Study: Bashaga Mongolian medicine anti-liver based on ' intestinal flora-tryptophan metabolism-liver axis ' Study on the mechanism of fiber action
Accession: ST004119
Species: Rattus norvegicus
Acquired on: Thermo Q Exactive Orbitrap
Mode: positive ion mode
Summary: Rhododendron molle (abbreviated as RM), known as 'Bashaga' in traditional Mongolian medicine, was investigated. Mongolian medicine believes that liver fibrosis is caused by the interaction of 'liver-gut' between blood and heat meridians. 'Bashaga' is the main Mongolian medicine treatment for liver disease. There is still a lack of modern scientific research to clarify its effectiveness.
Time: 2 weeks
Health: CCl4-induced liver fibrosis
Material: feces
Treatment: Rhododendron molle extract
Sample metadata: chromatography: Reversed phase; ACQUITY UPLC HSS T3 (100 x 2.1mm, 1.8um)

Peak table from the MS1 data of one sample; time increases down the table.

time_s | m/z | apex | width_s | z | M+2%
373 | 304.2998 | 1.1e6 | 9 | - | -
373 | 203.1796 | 1.0e6 | 15 | 1 | -
373 | 426.4052 | 9.5e5 | 11 | 1 | -
373 | 187.1482 | 8.6e5 | 15 | - | -
373 | 207.1745 | 8.3e5 | 11 | - | -
373 | 231.1743 | 8.2e5 | 13 | - | -
373 | 489.2297 | 6.6e5 | 9 | - | -
373 | 285.2424 | 6.5e5 | 9 | - | -
373 | 236.6404 | 3.4e5 | 13 | - | -
373 | 259.6564 | 3.4e5 | 11 | - | -
373 | 533.3817 | 3.4e5 | 36 | - | -
373 | 233.1899 | 3.1e5 | 11 | - | -
373 | 561.3399 | 3.0e5 | 15 | - | -
373 | 528.2646 | 2.7e5 | 13 | - | -
373 | 239.1640 | 2.7e5 | 26 | - | -
373 | 303.2319 | 2.6e5 | 88 | - | -
373 | 297.2575 | 2.2e5 | 13 | - | -
373 | 169.1224 | 1.9e5 | 17 | - | -
375 | 189.1638 | 2.3e6 | 11 | 1 | -
375 | 248.1484 | 2.3e6 | 15 | 2 | -
375 | 321.2576 | 2.2e6 | 15 | 1 | -
375 | 475.3400 | 2.0e6 | 11 | 1 | -
375 | 247.1692 | 1.8e6 | 11 | - | -
375 | 161.1326 | 1.7e6 | 15 | - | -
375 | 481.3289 | 1.6e6 | 6 | 1 | -
375 | 281.2475 | 1.5e6 | 15 | - | -
375 | 147.1169 | 1.4e6 | 15 | - | -
375 | 333.1670 | 1.4e6 | 9 | - | -
375 | 261.1849 | 1.3e6 | 15 | - | -
375 | 201.1638 | 1.3e6 | 15 | - | -
375 | 133.1013 | 1.2e6 | 17 | - | -
375 | 149.1326 | 1.1e6 | 15 | - | -
375 | 524.3713 | 1.1e6 | 11 | - | -
375 | 249.1849 | 1.0e6 | 15 | - | -
375 | 121.1015 | 9.5e5 | 13 | - | -
375 | 255.1226 | 9.4e5 | 6 | - | -
375 | 245.2263 | 9.0e5 | 11 | - | -
375 | 245.1536 | 8.8e5 | 6 | - | -
375 | 395.3310 | 8.8e5 | 11 | - | -
375 | 193.1588 | 8.4e5 | 15 | - | -
375 | 219.1744 | 8.1e5 | 15 | - | -
375 | 369.2615 | 7.9e5 | 21 | - | -
375 | 223.1693 | 7.7e5 | 13 | - | -
375 | 209.1172 | 7.3e5 | 6 | - | -
375 | 163.1482 | 7.3e5 | 17 | - | -
375 | 119.0859 | 7.3e5 | 15 | - | -
375 | 429.3365 | 6.9e5 | 32 | - | -
375 | 497.3237 | 6.8e5 | 13 | - | -
375 | 377.3203 | 6.3e5 | 9 | - | -
375 | 422.3118 | 6.3e5 | 17 | - | -
375 | 265.1799 | 6.1e5 | 17 | - | -
375 | 466.8178 | 5.8e5 | 11 | - | -
375 | 317.2683 | 5.8e5 | 9 | - | -
375 | 191.1795 | 5.3e5 | 11 | - | -
375 | 237.1849 | 5.0e5 | 11 | - | -
375 | 229.1588 | 4.7e5 | 11 | - | -
375 | 217.1952 | 4.7e5 | 13 | - | -
375 | 217.1586 | 4.4e5 | 15 | - | -
375 | 293.1745 | 4.4e5 | 11 | - | -
375 | 301.2162 | 4.4e5 | 17 | - | -
375 | 199.1483 | 4.3e5 | 13 | - | -
375 | 642.3690 | 4.2e5 | 26 | - | -
375 | 211.1482 | 3.9e5 | 9 | - | -
375 | 721.3239 | 3.8e5 | 11 | - | -
375 | 213.1637 | 3.7e5 | 13 | - | -
375 | 222.1569 | 3.4e5 | 17 | - | -
375 | 554.2806 | 3.4e5 | 17 | - | -
375 | 535.3245 | 3.3e5 | 30 | - | -
375 | 237.1484 | 3.3e5 | 26 | - | -
375 | 171.1168 | 3.1e5 | 19 | - | -
375 | 397.3462 | 2.9e5 | 11 | - | -
375 | 527.3348 | 2.9e5 | 15 | - | -
375 | 503.3358 | 2.9e5 | 24 | - | -
375 | 218.6294 | 2.7e5 | 9 | - | -
375 | 412.3293 | 2.7e5 | 34 | - | -
375 | 529.3156 | 2.6e5 | 17 | - | -
375 | 499.3039 | 2.4e5 | 26 | - | -
375 | 533.3091 | 2.2e5 | 11 | - | -
375 | 165.1275 | 2.0e5 | 15 | - | -
377 | 647.5085 | 2.6e6 | 9 | 1 | -
377 | 823.5385 | 2.4e6 | 9 | 1 | -
377 | 135.1170 | 2.1e6 | 11 | - | -
377 | 215.1795 | 2.1e6 | 15 | - | -
377 | 471.3470 | 1.8e6 | 13 | - | -
377 | 277.6670 | 1.4e6 | 9 | - | -
377 | 357.2973 | 1.1e6 | 13 | - | -
377 | 716.3691 | 1.1e6 | 11 | - | -
377 | 518.2789 | 1.0e6 | 11 | - | -
377 | 466.3352 | 9.7e5 | 9 | - | -
377 | 207.1381 | 9.3e5 | 11 | - | -
377 | 257.1535 | 9.0e5 | 11 | - | -
377 | 531.2730 | 9.0e5 | 13 | - | -
377 | 357.2490 | 8.2e5 | 11 | - | -
377 | 488.2462 | 6.9e5 | 11 | - | -
377 | 531.3292 | 6.7e5 | 13 | - | -
377 | 839.5100 | 6.2e5 | 9 | - | -
377 | 490.2472 | 5.7e5 | 11 | - | -
377 | 205.1588 | 5.4e5 | 17 | - | -
377 | 431.2770 | 4.9e5 | 9 | - | -
377 | 472.2733 | 4.9e5 | 15 | - | -
